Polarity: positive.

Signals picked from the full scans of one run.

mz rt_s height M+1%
508.707 1075 1.4e1 -
273.893 1075 1.0e1 -
211.889 1075 1.0e1 -
214.893 1075 2.1e1 -
170.961 1075 9.1e0 -
262.860 1076 3.8e1 -
163.988 1076 2.4e1 -
259.885 1076 5.3e1 -
139.991 1076 2.9e1 -
146.975 1076 2.6e1 -
176.970 1076 2.2e1 -
321.890 1076 1.5e1 -
398.758 1076 1.2e1 -
169.979 1077 6.2e1 -
143.957 1077 3.9e1 -
144.981 1077 2.8e1 -
122.967 1077 1.2e1 -
103.955 1077 1.0e1 -
199.986 1077 2.5e1 -
454.777 1077 1.4e1 -
137.985 1078 3.0e1 -
425.769 1078 1.8e1 -
449.789 1078 1.4e1 -
289.892 1078 8.1e0 -
201.000 1078 4.7e1 -
127.964 1078 2.2e1 -
272.889 1078 1.4e1 -
125.467 1078 8.5e0 -
136.459 1079 1.7e1 -
208.420 1079 1.4e1 -
145.932 1079 5.5e1 -
512.817 1079 3.7e1 -
133.926 1079 8.1e0 -
276.895 1080 2.4e1 -
109.020 1080 2.2e1 -
111.517 1080 1.5e1 -
193.923 1080 8.1e0 -
217.863 1080 2.6e1 -
305.892 1081 2.7e1 -
509.721 1081 2.0e1 -
148.471 1081 1.4e1 -
140.961 1082 3.4e1 -
185.921 1082 1.5e1 -
148.965 1082 1.2e1 -
141.005 1082 1.1e1 -
110.518 1082 3.6e1 -
480.716 1082 2.9e1 -
185.984 1082 2.1e1 -
361.793 1082 1.7e1 -
263.865 1083 4.6e1 -
482.713 1083 9.9e0 -
117.935 1083 3.4e1 -
127.455 1083 2.1e1 -
256.890 1084 3.5e1 -
451.781 1084 1.6e1 -
285.893 1084 1.9e1 -
360.824 1084 7.1e0 -
131.969 1085 2.5e1 -
273.896 1085 1.5e1 -
276.896 1086 3.2e1 -
131.930 1086 1.1e1 -
130.009 1086 9.1e0 -
152.995 1086 9.1e0 -
102.021 1086 8.7e0 -
480.720 1087 3.6e1 -
117.960 1087 1.4e1 -
242.888 1087 1.1e1 -
234.944 1087 8.1e0 -
112.016 1087 2.0e1 -
420.781 1087 9.1e0 -
259.888 1088 4.4e1 -
140.956 1088 2.5e1 -
270.887 1088 1.5e1 -
125.466 1088 9.1e0 -
108.967 1088 9.1e0 -
480.712 1089 3.2e1 -
481.720 1089 1.7e1 -
235.868 1089 1.4e1 -
330.797 1089 1.3e1 -
507.734 1089 9.1e0 -
241.878 1089 3.0e1 -
285.885 1089 2.1e1 -
145.929 1090 4.1e1 -
156.968 1090 2.6e1 -
247.868 1090 2.0e1 -
259.891 1091 3.8e1 -
125.968 1091 9.1e0 -
201.001 1091 1.6e1 -
102.093 1091 9.1e0 -
143.960 1092 4.7e1 -
256.888 1092 2.6e1 -
115.969 1093 4.8e1 -
169.977 1093 1.5e1 -
139.024 1094 1.4e1 -
135.948 1094 1.1e1 -
100.014 1094 7.1e0 -
112.957 1095 2.9e1 -
361.796 1095 1.3e1 -
117.963 1095 1.2e1 -
103.953 1095 8.1e0 -
156.965 1095 1.7e1 -
259.887 1096 3.0e1 -
100.507 1096 1.5e1 -
138.980 1096 1.0e1 -
262.853 1096 2.0e1 -
509.701 1096 1.4e1 -
406.782 1097 1.2e1 -
154.992 1097 6.3e1 -
256.889 1097 1.8e1 -
453.783 1098 2.1e1 -
140.996 1098 1.3e1 -
277.855 1098 9.3e0 -
264.873 1099 1.0e1 -
336.846 1099 8.1e0 -
107.956 1101 1.3e1 -
275.884 1102 1.2e1 -
149.951 1102 1.2e1 -
163.937 1103 1.2e1 -
117.936 1104 3.9e1 -
156.966 1104 1.7e1 -
135.942 1104 1.5e1 -
480.709 1104 1.1e1 -
125.964 1105 7.5e0 -
144.984 1105 8.3e0 -
409.786 1106 9.1e0 -
140.994 1107 1.2e1 -
142.961 1107 4.4e1 -
143.959 1107 4.4e1 -
241.881 1107 1.3e1 -
139.028 1108 8.1e0 -
107.949 1108 1.4e1 -
159.965 1109 3.1e1 -
263.865 1109 2.9e1 -
158.006 1110 1.7e1 -
107.951 1110 1.4e1 -
262.859 1110 8.2e0 -
182.980 1111 2.8e1 -
276.898 1111 2.0e1 -
163.941 1111 1.5e1 -
108.962 1112 9.1e0 -
145.929 1112 3.2e1 -
146.939 1112 2.3e1 -
156.967 1113 1.6e1 -
140.998 1113 7.8e0 -
135.943 1113 3.5e1 -
146.935 1113 1.8e1 -
139.020 1113 7.1e0 -
154.966 1114 1.6e1 -
139.964 1114 3.3e1 -
235.869 1114 1.4e1 -
102.090 1115 9.1e0 -
154.963 1115 7.1e0 -
112.952 1116 1.4e1 -
408.789 1117 1.9e1 -
130.966 1118 5.2e1 -
163.938 1118 1.8e1 -
140.956 1118 9.1e0 -
107.950 1119 2.0e1 -
115.960 1120 1.1e1 -
246.864 1124 3.1e1 -
111.964 1124 8.1e0 -
470.805 1124 8.1e0 -
100.933 1124 2.9e1 -
101.967 1124 1.0e1 -
156.966 1124 8.1e0 -
408.787 1125 2.2e1 -
159.966 1125 2.6e1 -
246.857 1125 2.5e1 -
144.964 1125 8.1e0 -
182.972 1127 1.4e1 -
263.867 1128 1.6e1 -
145.928 1129 4.8e1 -
241.885 1130 1.5e1 -
186.959 1130 2.2e1 -
112.955 1130 7.1e0 -
142.959 1134 2.2e1 -
186.952 1134 2.5e1 -
163.943 1135 1.5e1 -
116.951 1135 1.0e1 -
142.961 1136 2.2e1 -
262.858 1136 1.4e1 -
130.964 1137 3.1e1 -
107.952 1138 2.4e1 -
159.965 1138 2.4e1 -
182.966 1138 1.3e1 -
195.912 1138 1.2e1 -
139.021 1139 7.8e0 -
408.784 1139 1.4e1 -
145.932 1141 5.2e1 -
163.938 1141 2.0e1 -
102.090 1141 1.5e1 -
146.936 1143 2.8e1 -
303.889 1143 7.1e0 -
262.865 1144 1.2e1 -
453.774 1144 9.1e0 -
128.949 1145 2.9e1 -
128.951 1147 3.3e1 -
408.794 1148 1.0e1 -
258.884 1149 1.8e1 -
112.962 1150 8.1e0 -
102.090 1151 1.7e1 -
111.970 1151 9.1e0 -
154.962 1151 8.1e0 -
143.958 1152 3.7e1 -
186.959 1152 2.4e1 -
114.968 1153 1.4e1 -
116.947 1153 1.1e1 -
143.961 1155 3.1e1 -
142.961 1155 1.9e1 -
144.953 1155 1.0e1 -
149.950 1156 1.3e1 -
408.787 1156 1.1e1 -
163.942 1156 2.1e1 -
100.932 1157 1.6e1 -
158.959 1157 5.1e1 -
151.947 1158 7.1e0 -
241.888 1159 1.2e1 -
262.880 1159 8.1e0 -
408.798 1159 9.1e0 -
113.966 1160 5.3e1 -
163.937 1160 1.7e1 -
263.863 1160 1.4e1 -
186.956 1162 2.4e1 -
408.789 1162 9.1e0 -
258.886 1164 1.4e1 -
195.915 1164 9.1e0 -
107.953 1166 2.0e1 -
100.929 1166 1.4e1 -
115.963 1166 7.1e0 -
156.965 1169 8.9e0 -
